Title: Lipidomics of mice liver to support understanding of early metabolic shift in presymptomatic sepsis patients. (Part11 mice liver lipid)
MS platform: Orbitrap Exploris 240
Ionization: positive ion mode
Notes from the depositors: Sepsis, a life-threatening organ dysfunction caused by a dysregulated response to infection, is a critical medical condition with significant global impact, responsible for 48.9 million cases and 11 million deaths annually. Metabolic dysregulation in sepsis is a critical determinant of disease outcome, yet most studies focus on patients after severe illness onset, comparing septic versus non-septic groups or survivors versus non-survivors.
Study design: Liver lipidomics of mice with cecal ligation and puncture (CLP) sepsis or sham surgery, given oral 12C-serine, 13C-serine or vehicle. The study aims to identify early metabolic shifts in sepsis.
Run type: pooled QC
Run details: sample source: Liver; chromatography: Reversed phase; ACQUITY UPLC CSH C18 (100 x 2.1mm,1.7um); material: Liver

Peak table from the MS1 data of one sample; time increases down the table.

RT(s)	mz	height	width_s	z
196	569.192	2.6e6	3	1
196	505.086	1.2e6	4	1
196	642.210	5.8e5	3	1
196	526.431	3.9e5	37	-
196	389.397	3.8e5	38	-
196	553.161	3.6e5	3	-
197	521.118	4.6e6	4	1
197	568.192	4.3e6	3	-
197	658.226	2.2e6	3	1
197	633.150	1.9e6	5	1
197	649.124	1.3e6	5	1
197	431.068	1.0e6	5	1
197	684.257	9.4e5	4	1
197	764.159	7.2e5	4	1
197	633.192	4.4e5	4	-
197	673.241	3.0e5	3	-
197	241.074	3.0e5	3	-
198	688.161	1.6e6	9	-
198	689.162	1.2e6	7	1
198	653.125	4.4e5	17	-
199	393.298	3.0e6	4	1
199	444.405	1.8e6	4	1
199	416.374	1.7e6	4	1
199	259.190	1.2e6	4	1
199	409.272	7.4e5	4	1
199	430.389	6.4e5	4	1
200	594.158	1.6e6	4	-
200	595.156	1.1e6	4	1
203	778.211	1.9e6	5	1
203	524.130	9.8e5	4	1
203	452.446	3.0e5	3	-
203	598.112	2.9e5	5	1
205	355.070	4.0e6	4	1
205	499.107	1.0e6	3	1
205	221.084	7.0e5	3	-
205	483.134	4.0e5	3	-
205	214.918	3.0e5	30	-
206	299.062	2.8e6	4	1
206	506.209	2.2e6	4	1
206	461.151	2.0e6	3	1
206	202.078	1.6e6	5	1
206	298.082	1.4e6	4	-
206	281.051	1.0e6	4	1
206	482.173	8.9e5	4	1
206	299.078	8.2e5	4	1
206	239.095	7.3e5	3	1
206	375.095	3.6e5	4	-
206	203.086	3.0e5	5	-
206	633.149	3.1e6	4	1
206	723.588	2.4e6	4	1
206	611.168	2.4e6	4	1
206	649.124	2.4e6	4	1
206	670.242	2.4e6	4	1
206	362.298	2.0e6	4	2
206	684.257	1.9e6	4	1
206	429.089	1.7e6	4	1
206	503.107	9.7e5	4	1
206	447.099	8.2e5	5	-
206	415.036	4.8e5	5	1
206	642.209	4.4e5	4	1
206	282.905	3.3e5	30	-
207	630.173	4.2e6	3	-
207	631.173	2.8e6	3	-
207	658.203	2.7e6	3	1
207	632.169	2.4e6	3	1
207	635.127	1.3e6	3	1
207	388.394	1.1e6	43	-
207	640.231	8.0e5	3	1
207	566.177	7.9e5	3	1
207	595.135	7.4e5	3	-
207	597.132	4.6e5	3	-
208	672.218	9.9e5	3	1
208	651.102	8.9e5	3	1
208	596.135	6.1e5	3	-
210	716.193	4.3e5	5	1
210	671.135	4.1e5	4	1
211	690.138	4.5e5	3	1
212	473.318	5.9e5	3	-
213	546.407	8.1e5	3	1
213	368.425	7.4e5	5	-
214	223.064	2.5e6	4	-
214	503.107	2.0e6	3	1
214	565.161	6.4e5	3	-
214	632.194	4.5e5	8	-
214	505.086	3.9e5	5	-
214	640.231	3.3e5	5	-
214	580.192	3.4e6	4	1
214	202.078	3.2e6	4	1
214	559.074	2.3e6	3	1
214	297.082	2.1e6	5	1
214	281.052	1.3e6	5	-
214	300.061	9.2e5	5	-
214	225.043	8.5e5	4	-
214	564.160	7.2e5	4	-
214	203.086	6.6e5	4	-
214	543.100	6.3e5	3	1
214	838.178	5.9e5	4	1
214	301.058	5.8e5	5	-
214	227.022	3.8e5	3	-
214	650.126	3.2e5	3	-
214	512.416	2.9e5	5	-
215	552.160	5.8e5	4	1
215	803.141	4.4e5	4	-
215	224.063	3.7e5	4	-
216	852.231	4.2e5	5	-
216	853.231	3.7e5	5	-
217	355.070	3.5e6	5	1
217	499.107	9.9e5	4	1
217	483.134	7.1e5	4	-
217	506.209	3.1e5	3	1
217	723.588	1.9e6	4	1
217	688.161	1.6e6	6	1
217	362.298	1.1e6	4	2
218	312.326	5.1e5	4	1
218	716.193	4.0e5	5	1
219	838.559	3.8e5	3	1
220	504.360	1.8e6	3	1
221	476.329	2.2e6	3	1
221	459.302	2.0e6	3	1
221	762.180	1.1e6	4	-
223	519.139	4.2e6	6	-
223	227.022	3.8e6	7	-
223	248.059	3.4e6	6	-
223	225.060	3.0e6	5	-
224	227.449	4.1e6	5	-
224	651.146	4.1e6	5	-
224	268.978	3.9e6	6	-
224	503.107	2.9e6	7	-
224	520.139	2.7e6	6	-
225	281.051	3.1e6	5	-
227	649.124	2.9e6	3	1
227	636.149	1.3e6	2	-
228	670.241	1.9e6	5	1
229	790.559	9.3e5	4	-
229	852.231	8.0e5	3	1
229	389.397	3.8e5	11	-
229	718.229	1.2e6	4	-
230	572.422	7.6e5	5	-
230	354.410	5.1e5	4	-
231	613.165	7.4e5	5	-
231	614.162	5.1e5	5	-
231	640.194	3.1e5	3	-
231	612.164	1.1e6	5	-
231	814.558	5.1e5	5	-
232	670.154	7.2e5	3	1
232	709.147	6.1e5	4	-
232	748.241	3.5e5	3	-
233	669.154	6.9e5	3	-
233	710.147	5.5e5	3	-
233	711.146	4.6e5	3	-
233	492.194	3.8e5	3	-
233	735.223	3.8e5	3	-
233	388.394	1.1e6	56	-
233	764.178	4.9e5	7	-
233	774.563	2.9e5	5	-
234	340.394	1.0e6	5	1
234	338.342	2.4e6	5	1
234	224.128	8.9e5	55	-
235	360.324	3.4e5	3	-
235	860.544	3.2e5	4	-
236	744.224	1.4e6	5	1
236	716.193	1.3e6	6	1
236	653.123	3.5e5	7	1
240	611.167	3.4e5	5	-
241	822.147	4.5e6	5	1
241	669.154	2.8e6	3	1
241	709.148	2.5e6	4	1
241	760.254	2.2e6	4	1
241	850.178	1.1e6	5	1
241	595.160	5.7e5	4	1
241	586.438	4.0e5	4	1
242	746.238	1.9e6	4	1
242	725.120	1.1e6	4	1
242	805.120	5.1e5	4	1
242	864.194	4.7e5	4	1
242	878.210	3.9e5	5	1
242	836.543	1.3e6	5	1
244	538.181	3.4e6	5	1
244	598.148	1.2e6	6	-
244	657.227	1.1e6	18	-
244	429.089	6.5e5	5	1
244	880.261	3.0e5	5	1
245	852.230	2.8e6	5	1
245	664.286	1.1e6	4	1
245	419.316	4.2e5	16	1
245	492.405	3.0e5	17	-
246	577.127	1.8e6	5	1
246	613.165	5.7e5	5	1
246	606.476	3.6e5	5	-
246	431.068	2.9e5	5	-
246	707.169	3.2e6	4	1
246	505.087	3.1e6	4	1
246	723.143	2.4e6	5	1
246	685.185	2.0e6	5	1
246	489.055	1.1e6	4	1
246	746.260	9.8e5	5	1
246	637.184	7.3e5	4	-
246	716.228	7.1e5	4	1
246	684.203	5.1e5	5	-
246	312.326	4.6e5	3	-
